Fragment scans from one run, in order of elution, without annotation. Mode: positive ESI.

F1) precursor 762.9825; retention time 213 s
MZ=121.110, height=178 | MZ=123.043, height=192 | MZ=133.086, height=777 | MZ=175.089, height=200 | MZ=182.023, height=178 | MZ=199.093, height=207 | MZ=275.182, height=192 | MZ=343.102, height=533 | MZ=345.203, height=200 | MZ=349.174, height=266 | MZ=569.322, height=237 | MZ=613.352, height=303 | MZ=701.399, height=215 | MZ=751.954, height=340 | MZ=754.411, height=274 | MZ=760.463, height=799 | MZ=760.964, height=999 | MZ=761.465, height=607

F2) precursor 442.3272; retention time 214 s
MZ=103.074, height=999 | MZ=107.086, height=238 | MZ=124.080, height=219 | MZ=129.090, height=542 | MZ=147.101, height=457 | MZ=161.117, height=209 | MZ=173.113, height=333 | MZ=177.111, height=266 | MZ=191.128, height=904 | MZ=202.060, height=257 | MZ=212.139, height=276 | MZ=303.077, height=209 | MZ=349.226, height=209 | MZ=400.086, height=247 | MZ=405.141, height=219 | MZ=407.282, height=219 | MZ=425.275, height=438 | MZ=440.807, height=286

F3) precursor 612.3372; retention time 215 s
MZ=107.049, height=193 | MZ=115.040, height=128 | MZ=133.049, height=153 | MZ=189.126, height=230 | MZ=252.128, height=113 | MZ=259.088, height=142 | MZ=283.168, height=999 | MZ=284.172, height=321 | MZ=295.103, height=324 | MZ=301.180, height=281 | MZ=307.167, height=569 | MZ=308.169, height=179 | MZ=325.171, height=109 | MZ=331.164, height=142 | MZ=349.180, height=270 | MZ=361.180, height=171 | MZ=362.183, height=124 | MZ=379.189, height=197

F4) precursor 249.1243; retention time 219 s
MZ=110.100, height=714 | MZ=117.932, height=821 | MZ=135.112, height=785 | MZ=155.101, height=749 | MZ=170.916, height=785 | MZ=179.084, height=999 | MZ=189.094, height=714 | MZ=193.064, height=714 | MZ=193.117, height=606 | MZ=223.056, height=749 | MZ=224.013, height=678 | MZ=224.034, height=785 | MZ=232.072, height=678 | MZ=237.077, height=892

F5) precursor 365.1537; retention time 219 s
MZ=99.046, height=999 | MZ=147.014, height=793 | MZ=153.124, height=758 | MZ=155.047, height=827 | MZ=166.091, height=724 | MZ=181.090, height=654 | MZ=203.146, height=724 | MZ=205.128, height=964 | MZ=207.104, height=930 | MZ=211.106, height=724 | MZ=229.119, height=724 | MZ=244.096, height=724 | MZ=253.111, height=862 | MZ=278.181, height=689 | MZ=289.103, height=654 | MZ=324.129, height=827 | MZ=327.171, height=689 | MZ=348.302, height=862

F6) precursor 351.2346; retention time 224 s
MZ=121.064, height=310 | MZ=135.085, height=310 | MZ=167.108, height=267 | MZ=193.079, height=338 | MZ=200.050, height=295 | MZ=234.152, height=324 | MZ=249.137, height=295 | MZ=251.166, height=267 | MZ=253.146, height=295 | MZ=287.038, height=281 | MZ=310.155, height=267 | MZ=313.054, height=281 | MZ=316.231, height=338 | MZ=332.069, height=267 | MZ=349.166, height=239 | MZ=349.201, height=999

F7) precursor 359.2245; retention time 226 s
MZ=105.034, height=443 | MZ=106.034, height=169 | MZ=109.070, height=177 | MZ=143.108, height=185 | MZ=153.084, height=250 | MZ=163.075, height=999 | MZ=207.061, height=201 | MZ=208.052, height=169 | MZ=210.119, height=185 | MZ=225.056, height=169 | MZ=243.103, height=177 | MZ=285.175, height=193 | MZ=297.102, height=177 | MZ=304.179, height=209 | MZ=323.231, height=185 | MZ=333.132, height=169 | MZ=341.166, height=185 | MZ=343.207, height=169

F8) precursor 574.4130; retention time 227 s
MZ=103.076, height=999 | MZ=130.090, height=605 | MZ=135.046, height=605 | MZ=136.088, height=552 | MZ=147.101, height=605 | MZ=154.046, height=552 | MZ=183.105, height=605 | MZ=203.101, height=578 | MZ=227.126, height=605 | MZ=251.087, height=578 | MZ=257.192, height=631 | MZ=314.177, height=631 | MZ=383.243, height=657 | MZ=522.258, height=578 | MZ=555.352, height=578 | MZ=557.351, height=868 | MZ=572.351, height=788 | MZ=572.437, height=710

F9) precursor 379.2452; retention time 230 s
MZ=97.058, height=488 | MZ=121.036, height=465 | MZ=139.051, height=999 | MZ=148.086, height=534 | MZ=189.053, height=465 | MZ=249.047, height=511 | MZ=250.090, height=534 | MZ=263.124, height=720 | MZ=265.079, height=465 | MZ=267.148, height=511 | MZ=290.129, height=558 | MZ=291.166, height=534 | MZ=312.080, height=511 | MZ=326.186, height=534 | MZ=330.090, height=511 | MZ=331.215, height=488 | MZ=355.189, height=813 | MZ=377.206, height=581

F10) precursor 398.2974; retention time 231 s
MZ=103.075, height=331 | MZ=104.079, height=84 | MZ=105.069, height=94 | MZ=113.060, height=70 | MZ=123.120, height=74 | MZ=143.108, height=70 | MZ=147.102, height=999 | MZ=148.104, height=70 | MZ=171.108, height=80 | MZ=177.113, height=70 | MZ=189.989, height=70 | MZ=191.126, height=94 | MZ=192.129, height=74 | MZ=268.068, height=74 | MZ=277.092, height=70 | MZ=339.106, height=84 | MZ=367.210, height=77 | MZ=381.264, height=80

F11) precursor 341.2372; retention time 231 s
MZ=97.103, height=101 | MZ=103.077, height=222 | MZ=105.034, height=340 | MZ=133.084, height=312 | MZ=147.099, height=133 | MZ=148.106, height=94 | MZ=163.074, height=999 | MZ=177.114, height=164 | MZ=195.123, height=94 | MZ=200.075, height=101 | MZ=202.065, height=101 | MZ=223.129, height=94 | MZ=251.065, height=105 | MZ=264.167, height=94 | MZ=276.113, height=94 | MZ=326.233, height=113 | MZ=339.111, height=144 | MZ=339.201, height=94

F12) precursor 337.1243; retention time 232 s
MZ=97.059, height=594 | MZ=107.086, height=500 | MZ=125.096, height=523 | MZ=127.074, height=500 | MZ=137.096, height=999 | MZ=143.104, height=452 | MZ=179.002, height=523 | MZ=188.081, height=523 | MZ=239.973, height=452 | MZ=249.113, height=547 | MZ=266.012, height=547 | MZ=279.047, height=547 | MZ=294.166, height=500 | MZ=298.076, height=571 | MZ=335.110, height=333 | MZ=335.184, height=737 | MZ=335.223, height=333

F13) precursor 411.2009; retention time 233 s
MZ=109.103, height=85 | MZ=155.111, height=71 | MZ=158.968, height=68 | MZ=187.065, height=71 | MZ=207.096, height=78 | MZ=217.084, height=999 | MZ=218.088, height=133 | MZ=219.116, height=71 | MZ=237.145, height=71 | MZ=238.132, height=68 | MZ=253.140, height=68 | MZ=258.034, height=82 | MZ=297.850, height=78 | MZ=311.220, height=85 | MZ=350.212, height=71 | MZ=375.163, height=82 | MZ=376.254, height=78 | MZ=379.251, height=75

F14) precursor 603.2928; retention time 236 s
MZ=133.087, height=81 | MZ=146.099, height=81 | MZ=149.055, height=78 | MZ=262.119, height=120 | MZ=273.154, height=85 | MZ=337.117, height=81 | MZ=365.135, height=999 | MZ=366.140, height=141 | MZ=373.152, height=85 | MZ=388.131, height=85 | MZ=406.895, height=92 | MZ=443.220, height=81 | MZ=470.264, height=81 | MZ=471.910, height=88 | MZ=515.063, height=92 | MZ=526.523, height=102 | MZ=552.325, height=85 | MZ=601.343, height=109

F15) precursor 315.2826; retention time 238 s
MZ=93.069, height=25 | MZ=105.032, height=40 | MZ=149.061, height=178 | MZ=150.062, height=41 | MZ=151.074, height=31 | MZ=155.072, height=25 | MZ=155.101, height=25 | MZ=177.092, height=27 | MZ=183.108, height=28 | MZ=212.201, height=999 | MZ=212.952, height=15 | MZ=213.204, height=146 | MZ=214.209, height=25 | MZ=241.114, height=18 | MZ=263.205, height=26 | MZ=264.231, height=25 | MZ=279.234, height=23 | MZ=293.971, height=27

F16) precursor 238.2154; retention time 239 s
MZ=95.082, height=114 | MZ=96.089, height=126 | MZ=105.033, height=754 | MZ=106.040, height=156 | MZ=135.115, height=120 | MZ=149.065, height=156 | MZ=154.162, height=114 | MZ=157.098, height=132 | MZ=157.121, height=132 | MZ=163.076, height=999 | MZ=164.081, height=179 | MZ=188.059, height=138 | MZ=192.138, height=114 | MZ=193.125, height=138 | MZ=197.014, height=96 | MZ=210.119, height=120 | MZ=221.151, height=120 | MZ=235.063, height=108

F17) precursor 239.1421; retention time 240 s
MZ=91.053, height=10 | MZ=105.033, height=462 | MZ=106.036, height=70 | MZ=112.074, height=11 | MZ=116.059, height=10 | MZ=122.046, height=11 | MZ=123.043, height=16 | MZ=163.075, height=999 | MZ=164.079, height=133 | MZ=165.082, height=15 | MZ=167.150, height=11 | MZ=169.927, height=11 | MZ=221.130, height=11 | MZ=237.111, height=20

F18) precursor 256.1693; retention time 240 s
MZ=105.033, height=296 | MZ=106.039, height=26 | MZ=116.042, height=24 | MZ=117.091, height=27 | MZ=122.057, height=21 | MZ=122.105, height=21 | MZ=123.043, height=19 | MZ=125.096, height=20 | MZ=139.108, height=19 | MZ=161.000, height=21 | MZ=163.075, height=999 | MZ=164.079, height=132 | MZ=173.156, height=19 | MZ=191.163, height=20 | MZ=198.027, height=23 | MZ=208.110, height=21 | MZ=219.207, height=19 | MZ=239.131, height=35

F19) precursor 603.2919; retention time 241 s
MZ=141.049, height=62 | MZ=162.063, height=67 | MZ=202.158, height=67 | MZ=206.061, height=81 | MZ=226.050, height=64 | MZ=261.109, height=313 | MZ=266.148, height=62 | MZ=306.079, height=70 | MZ=311.227, height=64 | MZ=355.226, height=73 | MZ=363.178, height=90 | MZ=363.218, height=92 | MZ=364.146, height=62 | MZ=365.135, height=999 | MZ=365.278, height=62 | MZ=366.138, height=213 | MZ=518.339, height=67 | MZ=522.135, height=62

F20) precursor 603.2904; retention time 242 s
MZ=179.031, height=85 | MZ=180.174, height=85 | MZ=225.035, height=82 | MZ=232.005, height=100 | MZ=234.154, height=85 | MZ=235.055, height=82 | MZ=244.152, height=93 | MZ=255.089, height=89 | MZ=261.113, height=238 | MZ=365.136, height=999 | MZ=366.139, height=438 | MZ=387.140, height=100 | MZ=416.144, height=93 | MZ=440.186, height=93 | MZ=549.972, height=89 | MZ=580.380, height=93 | MZ=597.235, height=111 | MZ=601.358, height=85

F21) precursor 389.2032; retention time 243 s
MZ=99.046, height=397 | MZ=110.071, height=183 | MZ=111.045, height=587 | MZ=113.061, height=267 | MZ=145.967, height=175 | MZ=155.070, height=999 | MZ=173.081, height=183 | MZ=187.084, height=191 | MZ=217.103, height=374 | MZ=261.135, height=656 | MZ=275.212, height=183 | MZ=330.173, height=198 | MZ=338.114, height=183 | MZ=345.156, height=191 | MZ=346.157, height=252 | MZ=347.174, height=175 | MZ=351.217, height=397 | MZ=380.205, height=206

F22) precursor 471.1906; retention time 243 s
MZ=102.946, height=571 | MZ=147.105, height=476 | MZ=194.063, height=666 | MZ=211.097, height=452 | MZ=237.157, height=523 | MZ=245.141, height=523 | MZ=261.110, height=500 | MZ=276.123, height=452 | MZ=307.151, height=500 | MZ=310.116, height=571 | MZ=315.178, height=452 | MZ=340.128, height=500 | MZ=361.205, height=523 | MZ=376.096, height=999 | MZ=434.291, height=476 | MZ=451.259, height=547 | MZ=454.258, height=500 | MZ=455.259, height=500

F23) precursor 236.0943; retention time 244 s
MZ=100.995, height=51 | MZ=105.033, height=209 | MZ=109.103, height=25 | MZ=117.091, height=161 | MZ=124.029, height=33 | MZ=145.017, height=50 | MZ=147.055, height=27 | MZ=155.070, height=95 | MZ=156.074, height=31 | MZ=163.025, height=32 | MZ=163.075, height=999 | MZ=173.046, height=43 | MZ=173.067, height=45 | MZ=174.070, height=27 | MZ=179.143, height=25 | MZ=214.087, height=48 | MZ=217.069, height=27 | MZ=217.104, height=37

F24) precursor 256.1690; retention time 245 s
MZ=99.080, height=10 | MZ=105.034, height=199 | MZ=106.037, height=20 | MZ=117.003, height=14 | MZ=117.090, height=85 | MZ=123.044, height=20 | MZ=123.118, height=11 | MZ=130.122, height=12 | MZ=149.131, height=11 | MZ=163.076, height=999 | MZ=164.078, height=161 | MZ=173.048, height=11 | MZ=179.000, height=17 | MZ=185.930, height=11 | MZ=206.088, height=15 | MZ=220.147, height=12 | MZ=239.127, height=56 | MZ=240.126, height=18

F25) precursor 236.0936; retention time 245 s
MZ=99.042, height=10 | MZ=105.033, height=219 | MZ=108.040, height=11 | MZ=117.091, height=113 | MZ=123.044, height=29 | MZ=155.071, height=10 | MZ=157.046, height=11 | MZ=163.075, height=999 | MZ=177.129, height=10 | MZ=211.979, height=10 | MZ=214.086, height=10 | MZ=225.095, height=10 | MZ=229.077, height=15

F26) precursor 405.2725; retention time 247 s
MZ=99.087, height=112 | MZ=125.097, height=124 | MZ=153.053, height=87 | MZ=166.913, height=95 | MZ=168.071, height=87 | MZ=171.099, height=216 | MZ=172.101, height=87 | MZ=217.102, height=162 | MZ=217.143, height=999 | MZ=227.125, height=286 | MZ=230.077, height=116 | MZ=245.139, height=589 | MZ=246.143, height=170 | MZ=295.194, height=124 | MZ=351.205, height=91 | MZ=369.225, height=207 | MZ=387.238, height=667 | MZ=388.239, height=257

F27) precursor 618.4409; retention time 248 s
MZ=117.094, height=594 | MZ=138.064, height=567 | MZ=147.105, height=784 | MZ=161.118, height=999 | MZ=181.056, height=784 | MZ=215.047, height=594 | MZ=219.125, height=567 | MZ=235.134, height=648 | MZ=271.091, height=648 | MZ=380.174, height=648 | MZ=380.764, height=784 | MZ=385.133, height=594 | MZ=465.287, height=648 | MZ=497.745, height=729 | MZ=502.253, height=811 | MZ=533.283, height=648 | MZ=580.375, height=621 | MZ=612.948, height=621

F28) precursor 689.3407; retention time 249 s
MZ=122.110, height=938 | MZ=143.087, height=727 | MZ=147.081, height=757 | MZ=149.095, height=787 | MZ=201.128, height=999 | MZ=287.069, height=666 | MZ=333.208, height=696 | MZ=351.414, height=696 | MZ=353.893, height=727 | MZ=357.125, height=666 | MZ=364.884, height=666 | MZ=379.423, height=817 | MZ=404.749, height=757 | MZ=433.203, height=908 | MZ=458.276, height=757 | MZ=490.277, height=787 | MZ=530.033, height=848 | MZ=537.829, height=727

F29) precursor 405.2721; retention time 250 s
MZ=107.094, height=31 | MZ=125.095, height=52 | MZ=143.107, height=77 | MZ=171.101, height=160 | MZ=189.110, height=92 | MZ=191.114, height=33 | MZ=217.142, height=227 | MZ=218.144, height=71 | MZ=227.128, height=216 | MZ=245.137, height=350 | MZ=285.165, height=57 | MZ=293.212, height=33 | MZ=339.216, height=33 | MZ=369.227, height=268 | MZ=370.232, height=67 | MZ=387.238, height=999 | MZ=388.242, height=286 | MZ=389.241, height=82

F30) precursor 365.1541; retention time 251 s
MZ=113.061, height=730 | MZ=127.045, height=730 | MZ=127.076, height=730 | MZ=161.027, height=730 | MZ=167.114, height=730 | MZ=173.119, height=922 | MZ=175.105, height=768 | MZ=181.125, height=922 | MZ=185.053, height=768 | MZ=204.071, height=845 | MZ=206.075, height=768 | MZ=239.077, height=730 | MZ=243.109, height=807 | MZ=273.167, height=730 | MZ=301.046, height=845 | MZ=301.101, height=807 | MZ=323.072, height=768 | MZ=363.181, height=999

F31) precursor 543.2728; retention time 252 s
MZ=107.086, height=610 | MZ=121.040, height=610 | MZ=210.157, height=610 | MZ=217.043, height=666 | MZ=221.157, height=666 | MZ=235.198, height=694 | MZ=236.958, height=638 | MZ=266.171, height=694 | MZ=305.185, height=583 | MZ=350.170, height=555 | MZ=369.157, height=777 | MZ=436.303, height=555 | MZ=480.484, height=583 | MZ=480.984, height=638 | MZ=498.501, height=638 | MZ=507.500, height=999 | MZ=519.000, height=694 | MZ=531.705, height=610

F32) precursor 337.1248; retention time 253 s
MZ=99.044, height=437 | MZ=133.097, height=687 | MZ=146.102, height=416 | MZ=149.094, height=916 | MZ=171.137, height=416 | MZ=175.147, height=416 | MZ=199.067, height=395 | MZ=205.106, height=395 | MZ=205.175, height=395 | MZ=216.145, height=395 | MZ=252.264, height=541 | MZ=274.151, height=583 | MZ=282.192, height=458 | MZ=291.122, height=500 | MZ=291.166, height=437 | MZ=298.141, height=437 | MZ=298.196, height=437 | MZ=335.217, height=999

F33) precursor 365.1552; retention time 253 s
MZ=93.047, height=648 | MZ=125.096, height=621 | MZ=134.993, height=675 | MZ=138.027, height=540 | MZ=139.073, height=621 | MZ=145.075, height=729 | MZ=165.086, height=567 | MZ=193.126, height=702 | MZ=207.139, height=540 | MZ=209.118, height=648 | MZ=229.077, height=513 | MZ=242.152, height=540 | MZ=297.071, height=513 | MZ=305.123, height=540 | MZ=309.182, height=594 | MZ=348.176, height=621 | MZ=363.179, height=567 | MZ=363.214, height=999

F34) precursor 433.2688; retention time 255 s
MZ=97.102, height=60 | MZ=125.096, height=117 | MZ=126.099, height=58 | MZ=153.088, height=53 | MZ=155.106, height=55 | MZ=171.100, height=146 | MZ=171.129, height=55 | MZ=189.109, height=66 | MZ=227.129, height=616 | MZ=228.130, height=166 | MZ=245.138, height=999 | MZ=246.139, height=250 | MZ=295.152, height=75 | MZ=311.891, height=55 | MZ=397.220, height=299 | MZ=398.222, height=62 | MZ=415.232, height=605 | MZ=416.241, height=184

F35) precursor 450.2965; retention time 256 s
MZ=97.099, height=46 | MZ=107.086, height=49 | MZ=121.038, height=49 | MZ=125.096, height=103 | MZ=155.069, height=49 | MZ=165.095, height=61 | MZ=171.106, height=46 | MZ=191.108, height=76 | MZ=197.013, height=51 | MZ=227.128, height=180 | MZ=245.139, height=999 | MZ=246.142, height=146 | MZ=332.214, height=46 | MZ=370.040, height=46 | MZ=397.225, height=95 | MZ=415.231, height=287 | MZ=433.202, height=46 | MZ=447.201, height=65

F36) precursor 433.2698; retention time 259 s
MZ=112.028, height=40 | MZ=125.094, height=75 | MZ=171.102, height=135 | MZ=189.118, height=68 | MZ=227.127, height=999 | MZ=228.132, height=145 | MZ=245.138, height=578 | MZ=246.141, height=137 | MZ=247.043, height=43 | MZ=291.206, height=48 | MZ=295.224, height=42 | MZ=395.300, height=40 | MZ=397.221, height=404 | MZ=398.227, height=100 | MZ=415.233, height=998 | MZ=416.237, height=271 | MZ=417.241, height=80 | MZ=433.263, height=72

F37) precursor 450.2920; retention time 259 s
MZ=105.069, height=43 | MZ=107.084, height=64 | MZ=125.094, height=66 | MZ=145.065, height=42 | MZ=189.108, height=42 | MZ=227.128, height=542 | MZ=228.127, height=61 | MZ=239.124, height=43 | MZ=245.138, height=591 | MZ=246.139, height=63 | MZ=349.198, height=50 | MZ=397.223, height=236 | MZ=398.229, height=89 | MZ=399.222, height=47 | MZ=415.233, height=999 | MZ=416.238, height=108 | MZ=417.233, height=68 | MZ=433.212, height=56

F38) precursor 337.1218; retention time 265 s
MZ=137.061, height=533 | MZ=206.158, height=511 | MZ=212.194, height=511 | MZ=257.262, height=489 | MZ=279.117, height=422 | MZ=302.068, height=422 | MZ=319.176, height=444 | MZ=335.125, height=333 | MZ=335.181, height=999

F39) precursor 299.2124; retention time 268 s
MZ=95.086, height=90 | MZ=97.063, height=76 | MZ=133.069, height=80 | MZ=137.089, height=90 | MZ=141.089, height=73 | MZ=149.097, height=73 | MZ=181.101, height=80 | MZ=182.113, height=96 | MZ=195.178, height=80 | MZ=221.187, height=76 | MZ=236.239, height=216 | MZ=254.251, height=93 | MZ=257.247, height=368 | MZ=258.255, height=86 | MZ=266.246, height=999 | MZ=275.257, height=136 | MZ=280.221, height=73 | MZ=297.129, height=96

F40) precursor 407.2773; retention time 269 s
MZ=95.059, height=696 | MZ=122.097, height=726 | MZ=133.029, height=635 | MZ=139.055, height=787 | MZ=149.017, height=726 | MZ=158.067, height=635 | MZ=163.065, height=726 | MZ=183.033, height=635 | MZ=209.111, height=726 | MZ=235.205, height=726 | MZ=251.204, height=757 | MZ=259.131, height=696 | MZ=266.288, height=848 | MZ=309.231, height=787 | MZ=309.693, height=696 | MZ=371.243, height=908 | MZ=389.225, height=666 | MZ=405.189, height=999

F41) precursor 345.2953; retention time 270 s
MZ=105.033, height=178 | MZ=121.062, height=75 | MZ=143.094, height=82 | MZ=159.071, height=96 | MZ=163.076, height=420 | MZ=164.077, height=220 | MZ=197.099, height=89 | MZ=199.165, height=89 | MZ=211.123, height=75 | MZ=217.078, height=82 | MZ=226.216, height=999 | MZ=227.219, height=188 | MZ=230.122, height=85 | MZ=270.254, height=75 | MZ=291.195, height=78 | MZ=325.160, height=75 | MZ=331.110, height=75 | MZ=343.112, height=78

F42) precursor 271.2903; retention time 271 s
MZ=115.055, height=38 | MZ=117.996, height=35 | MZ=123.078, height=37 | MZ=139.145, height=40 | MZ=151.114, height=37 | MZ=177.070, height=44 | MZ=178.013, height=38 | MZ=184.072, height=40 | MZ=192.094, height=38 | MZ=207.178, height=37 | MZ=207.201, height=40 | MZ=240.232, height=999 | MZ=241.233, height=122 | MZ=242.121, height=40 | MZ=242.239, height=40 | MZ=244.969, height=38 | MZ=254.246, height=224 | MZ=255.233, height=38

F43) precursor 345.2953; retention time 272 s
MZ=97.898, height=48 | MZ=105.035, height=170 | MZ=108.090, height=58 | MZ=109.066, height=50 | MZ=120.064, height=46 | MZ=149.055, height=53 | MZ=163.074, height=331 | MZ=164.076, height=82 | MZ=165.094, height=55 | MZ=172.111, height=60 | MZ=179.108, height=50 | MZ=226.216, height=999 | MZ=227.220, height=178 | MZ=237.160, height=46 | MZ=244.127, height=60 | MZ=263.072, height=46 | MZ=305.258, height=48 | MZ=342.258, height=60

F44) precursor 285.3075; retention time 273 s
MZ=107.086, height=68 | MZ=125.092, height=153 | MZ=127.072, height=65 | MZ=130.095, height=65 | MZ=135.078, height=78 | MZ=141.900, height=68 | MZ=149.134, height=65 | MZ=151.072, height=65 | MZ=155.111, height=85 | MZ=205.075, height=78 | MZ=215.094, height=68 | MZ=219.210, height=85 | MZ=240.231, height=999 | MZ=241.235, height=266 | MZ=245.125, height=85 | MZ=259.086, height=68 | MZ=265.020, height=72 | MZ=283.156, height=85

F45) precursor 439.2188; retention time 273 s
MZ=153.129, height=821 | MZ=155.054, height=678 | MZ=167.106, height=999 | MZ=207.064, height=892 | MZ=209.152, height=892 | MZ=231.160, height=892 | MZ=258.197, height=785 | MZ=267.171, height=785 | MZ=279.147, height=678 | MZ=320.118, height=749 | MZ=338.125, height=749 | MZ=401.261, height=642 | MZ=420.257, height=785 | MZ=423.236, height=500 | MZ=437.207, height=678 | MZ=437.283, height=642

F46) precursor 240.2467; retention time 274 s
MZ=105.033, height=632 | MZ=106.033, height=278 | MZ=109.101, height=291 | MZ=134.013, height=304 | MZ=134.103, height=240 | MZ=137.096, height=304 | MZ=147.074, height=240 | MZ=163.076, height=999 | MZ=183.175, height=266 | MZ=185.007, height=240

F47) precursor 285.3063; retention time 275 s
MZ=103.077, height=139 | MZ=106.090, height=171 | MZ=109.066, height=139 | MZ=109.101, height=145 | MZ=117.090, height=139 | MZ=125.133, height=152 | MZ=127.146, height=158 | MZ=158.990, height=133 | MZ=197.119, height=158 | MZ=221.071, height=139 | MZ=239.145, height=202 | MZ=240.231, height=999 | MZ=241.234, height=518 | MZ=243.072, height=164 | MZ=247.256, height=171 | MZ=248.249, height=158 | MZ=268.160, height=139 | MZ=268.205, height=196

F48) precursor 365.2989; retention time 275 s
MZ=107.086, height=136 | MZ=125.096, height=143 | MZ=126.052, height=578 | MZ=129.070, height=136 | MZ=210.108, height=170 | MZ=234.148, height=136 | MZ=240.233, height=197 | MZ=249.157, height=156 | MZ=262.213, height=999 | MZ=263.219, height=116 | MZ=307.210, height=136 | MZ=307.272, height=639 | MZ=308.268, height=367 | MZ=348.256, height=122 | MZ=362.264, height=177 | MZ=362.767, height=401 | MZ=363.212, height=122 | MZ=363.259, height=116

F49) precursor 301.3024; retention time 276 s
MZ=109.097, height=19 | MZ=123.114, height=16 | MZ=142.968, height=14 | MZ=145.121, height=19 | MZ=179.023, height=16 | MZ=219.858, height=16 | MZ=226.217, height=16 | MZ=240.232, height=999 | MZ=241.235, height=166 | MZ=242.236, height=31 | MZ=243.050, height=25 | MZ=257.241, height=15 | MZ=277.264, height=16 | MZ=283.118, height=16

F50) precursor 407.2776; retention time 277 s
MZ=97.042, height=247 | MZ=121.039, height=597 | MZ=121.099, height=247 | MZ=139.049, height=999 | MZ=149.056, height=227 | MZ=163.111, height=227 | MZ=215.190, height=227 | MZ=223.110, height=227 | MZ=235.031, height=237 | MZ=245.116, height=237 | MZ=272.242, height=237 | MZ=283.121, height=288 | MZ=291.146, height=237 | MZ=291.176, height=268 | MZ=293.144, height=257 | MZ=373.248, height=278 | MZ=389.242, height=268 | MZ=405.245, height=350

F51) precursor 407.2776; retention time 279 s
MZ=93.082, height=237 | MZ=105.069, height=188 | MZ=115.040, height=218 | MZ=121.039, height=949 | MZ=131.001, height=188 | MZ=137.026, height=188 | MZ=139.050, height=999 | MZ=140.054, height=237 | MZ=221.154, height=198 | MZ=231.170, height=188 | MZ=305.182, height=198 | MZ=333.224, height=247 | MZ=340.128, height=208 | MZ=378.707, height=208 | MZ=387.222, height=208 | MZ=389.245, height=198 | MZ=405.218, height=366 | MZ=405.265, height=544

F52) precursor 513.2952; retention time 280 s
MZ=121.073, height=806 | MZ=125.060, height=612 | MZ=145.104, height=902 | MZ=167.101, height=645 | MZ=188.119, height=999 | MZ=241.141, height=677 | MZ=251.166, height=612 | MZ=253.896, height=677 | MZ=273.187, height=612 | MZ=275.182, height=645 | MZ=295.189, height=773 | MZ=303.209, height=645 | MZ=304.151, height=645 | MZ=321.275, height=741 | MZ=333.073, height=677 | MZ=374.859, height=645 | MZ=382.239, height=645 | MZ=414.198, height=645

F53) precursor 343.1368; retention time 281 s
MZ=105.034, height=525 | MZ=135.041, height=186 | MZ=153.017, height=502 | MZ=163.075, height=688 | MZ=181.011, height=181 | MZ=225.059, height=169 | MZ=239.069, height=231 | MZ=240.231, height=999 | MZ=242.057, height=220 | MZ=281.080, height=293 | MZ=282.100, height=198 | MZ=284.072, height=186 | MZ=297.075, height=214 | MZ=299.094, height=181 | MZ=311.058, height=198 | MZ=313.070, height=440 | MZ=327.090, height=158 | MZ=328.091, height=327

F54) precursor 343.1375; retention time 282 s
MZ=105.032, height=345 | MZ=135.043, height=213 | MZ=150.030, height=204 | MZ=153.019, height=704 | MZ=154.023, height=227 | MZ=163.075, height=881 | MZ=163.113, height=182 | MZ=164.079, height=191 | MZ=193.011, height=186 | MZ=240.081, height=173 | MZ=240.231, height=999 | MZ=254.059, height=209 | MZ=257.079, height=177 | MZ=281.082, height=286 | MZ=285.074, height=400 | MZ=299.093, height=173 | MZ=313.070, height=281 | MZ=328.095, height=336

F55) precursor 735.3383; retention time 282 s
MZ=159.121, height=534 | MZ=175.131, height=581 | MZ=191.114, height=558 | MZ=209.118, height=674 | MZ=217.081, height=604 | MZ=220.078, height=999 | MZ=233.078, height=581 | MZ=244.121, height=604 | MZ=327.144, height=558 | MZ=387.168, height=790 | MZ=443.672, height=674 | MZ=473.195, height=604 | MZ=517.299, height=627 | MZ=596.400, height=558 | MZ=608.698, height=651 | MZ=691.311, height=627 | MZ=692.302, height=651 | MZ=732.359, height=697

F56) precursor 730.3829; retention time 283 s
MZ=111.044, height=127 | MZ=114.065, height=102 | MZ=133.065, height=106 | MZ=155.073, height=237 | MZ=217.109, height=123 | MZ=219.077, height=356 | MZ=271.848, height=131 | MZ=288.284, height=123 | MZ=316.284, height=184 | MZ=387.186, height=176 | MZ=399.240, height=106 | MZ=433.209, height=229 | MZ=435.180, height=115 | MZ=497.215, height=111 | MZ=691.305, height=115 | MZ=713.312, height=999 | MZ=714.317, height=332 | MZ=715.314, height=143

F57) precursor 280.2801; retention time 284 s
MZ=92.045, height=371 | MZ=94.076, height=403 | MZ=95.086, height=339 | MZ=106.068, height=419 | MZ=123.070, height=371 | MZ=128.035, height=306 | MZ=136.079, height=387 | MZ=189.135, height=387 | MZ=197.192, height=387 | MZ=227.137, height=306 | MZ=240.075, height=306 | MZ=241.006, height=322 | MZ=248.242, height=596 | MZ=250.115, height=339 | MZ=250.254, height=919 | MZ=278.125, height=339 | MZ=278.176, height=322 | MZ=278.244, height=999

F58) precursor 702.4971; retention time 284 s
MZ=201.128, height=25 | MZ=245.134, height=25 | MZ=251.265, height=41 | MZ=262.252, height=24 | MZ=280.264, height=209 | MZ=281.243, height=33 | MZ=281.270, height=41 | MZ=288.288, height=35 | MZ=298.273, height=126 | MZ=299.278, height=49 | MZ=316.283, height=999 | MZ=317.289, height=213 | MZ=318.291, height=61 | MZ=365.138, height=37 | MZ=387.183, height=30 | MZ=496.543, height=26 | MZ=513.318, height=28 | MZ=575.056, height=28

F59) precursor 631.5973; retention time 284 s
MZ=91.054, height=71 | MZ=135.085, height=65 | MZ=199.128, height=68 | MZ=213.182, height=65 | MZ=244.260, height=65 | MZ=250.249, height=111 | MZ=262.254, height=92 | MZ=278.245, height=98 | MZ=280.264, height=461 | MZ=298.274, height=184 | MZ=316.284, height=999 | MZ=316.334, height=80 | MZ=317.287, height=304 | MZ=324.222, height=74 | MZ=417.263, height=71 | MZ=436.175, height=68 | MZ=475.242, height=68 | MZ=559.238, height=74

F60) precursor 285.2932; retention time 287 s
MZ=106.084, height=452 | MZ=109.100, height=999 | MZ=112.122, height=500 | MZ=123.114, height=500 | MZ=135.118, height=476 | MZ=149.134, height=452 | MZ=215.196, height=523 | MZ=243.229, height=476 | MZ=267.164, height=428 | MZ=267.249, height=309 | MZ=283.270, height=404

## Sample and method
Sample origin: Homo sapiens
Acquired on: maXis
Preparation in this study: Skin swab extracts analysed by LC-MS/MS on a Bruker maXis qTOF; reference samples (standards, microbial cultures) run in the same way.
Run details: material: skin swab
Project: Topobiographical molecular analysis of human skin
